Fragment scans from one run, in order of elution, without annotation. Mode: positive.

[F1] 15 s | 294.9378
{"MZ": [80.9482, 82.9452, 177.0605, 120.0031, 177.0242, 169.9854, 114.0661, 165.0002, 181.0078, 62.9823, 134.0185, 162.9972, 116.0705, 180.0058],
 "relInt": [100, 46, 31, 27, 27, 19, 16, 11, 10, 7, 6, 5, 5, 5]}

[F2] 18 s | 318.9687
{"MZ": [203.0520, 80.9482, 135.0025, 82.9452, 138.9060, 140.9032, 204.0556, 191.0400, 194.0217],
 "relInt": [100, 74, 40, 26, 17, 7, 6, 6, 3]}

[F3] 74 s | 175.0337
{"MZ": [125.0023, 128.9505, 106.9920, 158.0024, 175.0338, 135.9451, 146.9608, 97.0077, 55.9350, 146.0596, 151.9368, 88.9688, 107.9506, 158.9611],
 "relInt": [100, 73, 57, 40, 29, 26, 23, 23, 13, 12, 11, 11, 10, 9]}

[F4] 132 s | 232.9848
{"MZ": [153.0282, 232.9849, 125.9357, 154.0316, 171.1011, 113.9633, 203.2515, 103.9898, 116.0986, 127.1176, 61.0152],
 "relInt": [100, 86, 12, 6, 4, 3, 3, 3, 2, 2, 2]}

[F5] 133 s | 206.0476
{"MZ": [84.9601, 143.9963, 125.9861, 184.9688, 116.0528, 102.9704, 91.0544, 163.1458, 61.0491, 67.0611],
 "relInt": [100, 44, 43, 21, 19, 11, 11, 7, 6, 6]}

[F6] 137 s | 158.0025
{"MZ": [125.0023, 106.9920, 113.9636, 128.9505, 97.0078, 55.9350, 135.9451, 131.9739, 146.9609, 90.9479, 78.9974, 107.9505, 90.9769, 72.9375],
 "relInt": [100, 86, 63, 60, 59, 44, 30, 22, 21, 18, 17, 15, 14, 13]}

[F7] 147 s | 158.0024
{"MZ": [125.0023, 106.9920, 113.9636, 128.9505, 97.0077, 55.9350, 135.9449, 131.9739, 90.9769, 146.9609, 78.9974, 90.9479, 107.9505, 72.9375],
 "relInt": [100, 84, 53, 51, 45, 35, 27, 24, 23, 18, 16, 15, 14, 13]}

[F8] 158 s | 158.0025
{"MZ": [125.0023, 106.9920, 128.9505, 113.9636, 97.0078, 55.9350, 135.9449, 90.9769, 131.9740, 78.9974, 146.9609, 72.9376, 90.9479, 88.9687],
 "relInt": [100, 92, 54, 51, 50, 42, 32, 26, 25, 21, 16, 15, 13, 12]}

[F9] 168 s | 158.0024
{"MZ": [125.0023, 106.9920, 128.9505, 97.0078, 113.9636, 90.9769, 55.9350, 135.9450, 78.9974, 131.9739, 146.9610, 90.9480, 72.9375, 72.0812],
 "relInt": [100, 88, 48, 45, 45, 35, 34, 24, 20, 17, 17, 13, 13, 12]}

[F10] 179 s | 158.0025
{"MZ": [125.0023, 106.9920, 128.9505, 97.0078, 90.9769, 113.9636, 55.9350, 135.9450, 131.9740, 78.9974, 146.9610, 90.9479, 153.9554, 98.0966],
 "relInt": [100, 79, 47, 43, 41, 34, 24, 21, 17, 16, 13, 10, 9, 9]}

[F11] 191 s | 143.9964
{"MZ": [100.1122, 84.9600, 114.1151, 121.9660, 72.0812, 120.0234, 102.9703, 103.9557, 73.0652, 55.0549, 98.0967, 98.0603, 120.9809, 97.0078],
 "relInt": [100, 64, 35, 23, 15, 14, 10, 6, 6, 5, 5, 4, 4, 4]}

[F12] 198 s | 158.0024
{"MZ": [125.0023, 106.9920, 90.9769, 97.0078, 128.9505, 113.9637, 55.9350, 72.0812, 78.9974, 131.9739, 135.9450, 98.0966, 146.9608, 90.9479],
 "relInt": [100, 98, 75, 55, 48, 46, 31, 25, 23, 21, 20, 15, 12, 10]}

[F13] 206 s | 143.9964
{"MZ": [100.1122, 84.9600, 114.1151, 121.9659, 72.0812, 120.0234, 102.9703, 98.0966, 103.9556, 98.0602, 85.0763, 120.9805, 62.9296, 101.1155],
 "relInt": [100, 48, 35, 28, 16, 14, 12, 5, 4, 4, 4, 3, 3, 3]}

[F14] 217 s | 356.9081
{"MZ": [90.9769, 220.9338, 288.9213, 80.9483, 222.9158, 65.9940],
 "relInt": [100, 68, 30, 7, 6, 5]}

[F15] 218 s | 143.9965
{"MZ": [100.1122, 84.9600, 121.9660, 114.1151, 72.0812, 120.0234, 102.9703, 103.9557, 62.9296, 85.0763, 120.9807, 98.0966, 58.0657, 97.0078],
 "relInt": [100, 45, 29, 29, 18, 11, 8, 8, 5, 4, 3, 3, 3, 3]}

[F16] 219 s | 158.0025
{"MZ": [125.0023, 90.9769, 106.9920, 97.0077, 128.9506, 113.9636, 72.0812, 55.9351, 98.0966, 131.9740, 135.9450, 78.9974, 146.9611, 90.9481],
 "relInt": [100, 99, 84, 56, 33, 31, 23, 18, 17, 15, 15, 14, 12, 10]}

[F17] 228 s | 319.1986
{"MZ": [259.1660, 80.9483, 260.1694, 196.1326, 90.9769, 184.8887, 263.9160, 109.9067, 118.8436, 155.9492, 55.9924],
 "relInt": [100, 26, 21, 18, 13, 13, 6, 5, 5, 5, 4]}

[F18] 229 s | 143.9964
{"MZ": [100.1122, 84.9600, 121.9660, 114.1151, 72.0812, 120.0235, 103.9558, 102.9704, 62.9297, 98.0967, 58.0658, 79.0182, 85.0763, 101.1154],
 "relInt": [100, 37, 31, 23, 16, 10, 8, 6, 5, 5, 3, 3, 3, 3]}

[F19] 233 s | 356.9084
{"MZ": [90.9769, 220.9339, 288.9208, 80.9481, 337.1805, 299.3495, 91.1168, 58.0658, 238.1313, 71.0643],
 "relInt": [100, 47, 23, 10, 5, 5, 4, 4, 4, 4]}

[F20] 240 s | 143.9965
{"MZ": [100.1122, 121.9660, 84.9600, 114.1151, 72.0812, 103.9557, 120.0234, 62.9296, 102.9703, 98.0603, 98.0965, 85.0764, 120.9807, 101.1155],
 "relInt": [100, 43, 31, 20, 15, 11, 9, 6, 5, 4, 4, 3, 2, 2]}

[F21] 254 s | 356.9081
{"MZ": [90.9769, 220.9339, 288.9210, 80.9482, 82.9452, 164.9196, 174.0995],
 "relInt": [100, 65, 17, 11, 7, 6, 5]}

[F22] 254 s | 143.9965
{"MZ": [100.1122, 121.9660, 84.9600, 103.9557, 114.1151, 72.0812, 62.9296, 120.0234, 102.9704, 98.0601, 58.0657, 86.0967, 116.9717, 98.0966],
 "relInt": [100, 84, 39, 22, 19, 17, 13, 9, 7, 4, 3, 3, 3, 3]}

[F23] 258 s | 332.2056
{"MZ": [128.9533, 113.0597, 149.0594, 80.9483, 90.9771, 82.9454, 135.0022, 67.0549, 100.0623, 142.9864, 184.2336, 196.9611, 271.2044, 159.0790],
 "relInt": [100, 45, 40, 33, 17, 14, 9, 8, 7, 7, 7, 7, 7, 6]}

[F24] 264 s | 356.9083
{"MZ": [90.9769, 220.9339, 288.9208, 80.9484, 220.9434, 271.7586, 221.9382, 81.0882, 195.1148],
 "relInt": [100, 57, 32, 12, 7, 6, 5, 5, 4]}

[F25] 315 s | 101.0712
{"MZ": [59.0610, 60.0450, 74.0969, 56.9654, 101.0711, 61.0402, 79.0183],
 "relInt": [100, 35, 9, 7, 6, 5, 3]}

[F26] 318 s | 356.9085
{"MZ": [90.9769, 220.9340, 288.9212, 80.9482, 82.9452, 235.2186, 346.8278, 245.1562, 168.9187, 238.9439, 164.1766, 107.9296, 169.9856, 57.0705],
 "relInt": [100, 60, 21, 13, 10, 5, 5, 5, 5, 5, 5, 5, 5, 4]}

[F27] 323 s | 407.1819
{"MZ": [407.1818, 90.9770, 220.9344, 135.0028, 204.9568, 80.9484, 224.9277, 64.9780, 205.2011, 194.0220, 377.9370, 252.1758, 121.8522, 327.0829],
 "relInt": [100, 54, 13, 12, 11, 11, 8, 7, 7, 7, 7, 7, 7, 7]}

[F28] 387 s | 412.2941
{"MZ": [376.3172, 90.9769, 377.3205, 80.9483, 82.9453, 158.9637, 412.2947, 140.0680, 226.9513, 164.7946, 230.9072, 386.2888, 85.8656, 177.8213],
 "relInt": [100, 27, 20, 7, 5, 5, 5, 3, 3, 2, 2, 2, 2, 2]}

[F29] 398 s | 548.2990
{"MZ": [119.0854, 90.9768, 133.0647, 80.9481, 120.0888, 226.9508, 82.9453, 216.9220, 267.3081, 218.9193, 238.1678, 163.8603, 140.0679, 303.9384],
 "relInt": [100, 21, 14, 11, 10, 10, 7, 5, 5, 5, 5, 5, 4, 4]}

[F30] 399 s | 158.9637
{"MZ": [90.9769, 102.0915, 131.9739, 72.0812, 113.9634, 98.0966, 57.0705, 128.9503],
 "relInt": [100, 12, 6, 4, 4, 3, 2, 2]}

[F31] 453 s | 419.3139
{"MZ": [149.0230, 71.0860, 85.1015, 57.0705, 150.0264, 312.0024, 86.1049, 221.7533, 251.3003, 72.0894, 224.8102, 220.8237, 235.1741, 363.1641],
 "relInt": [100, 95, 50, 46, 7, 4, 4, 4, 4, 4, 3, 3, 3, 3]}

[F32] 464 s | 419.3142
{"MZ": [149.0229, 71.0860, 85.1015, 57.0705, 150.0262, 72.0893],
 "relInt": [100, 41, 25, 21, 10, 2]}

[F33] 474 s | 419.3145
{"MZ": [149.0229, 71.0860, 85.1015, 57.0705, 150.0263, 72.0893, 167.0329],
 "relInt": [100, 54, 32, 25, 9, 4, 2]}

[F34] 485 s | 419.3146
{"MZ": [149.0229, 71.0860, 85.1015, 57.0705, 150.0263, 321.1585, 167.0334, 291.8644, 112.0866, 311.8629, 145.0193, 399.3247, 280.8879, 212.8830],
 "relInt": [100, 81, 46, 38, 9, 6, 5, 4, 4, 4, 4, 3, 3, 3]}

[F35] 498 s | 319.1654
{"MZ": [319.1655, 184.8885, 252.8755, 90.9769, 182.8938, 213.1129],
 "relInt": [100, 81, 10, 8, 2, 2]}

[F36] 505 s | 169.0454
{"MZ": [146.0294, 88.9529, 84.9601, 118.0348, 128.0190, 86.9560, 136.0453, 86.9643, 106.9632, 85.9634, 128.9708, 164.0399, 147.0305, 126.9720],
 "relInt": [100, 67, 39, 38, 32, 26, 18, 18, 15, 12, 11, 11, 10, 10]}

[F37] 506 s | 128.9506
{"MZ": [87.0043, 113.9636, 96.0095, 77.9991, 86.0067, 111.9683, 112.9667],
 "relInt": [100, 76, 12, 9, 7, 5, 2]}

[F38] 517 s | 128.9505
{"MZ": [87.0043, 113.9636, 96.0095, 77.9991, 86.0067, 111.9683, 97.0078],
 "relInt": [100, 71, 10, 7, 5, 5, 2]}

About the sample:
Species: Homo sapiens
Mass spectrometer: Q Exactive
Sample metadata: material: blood plasma
Project: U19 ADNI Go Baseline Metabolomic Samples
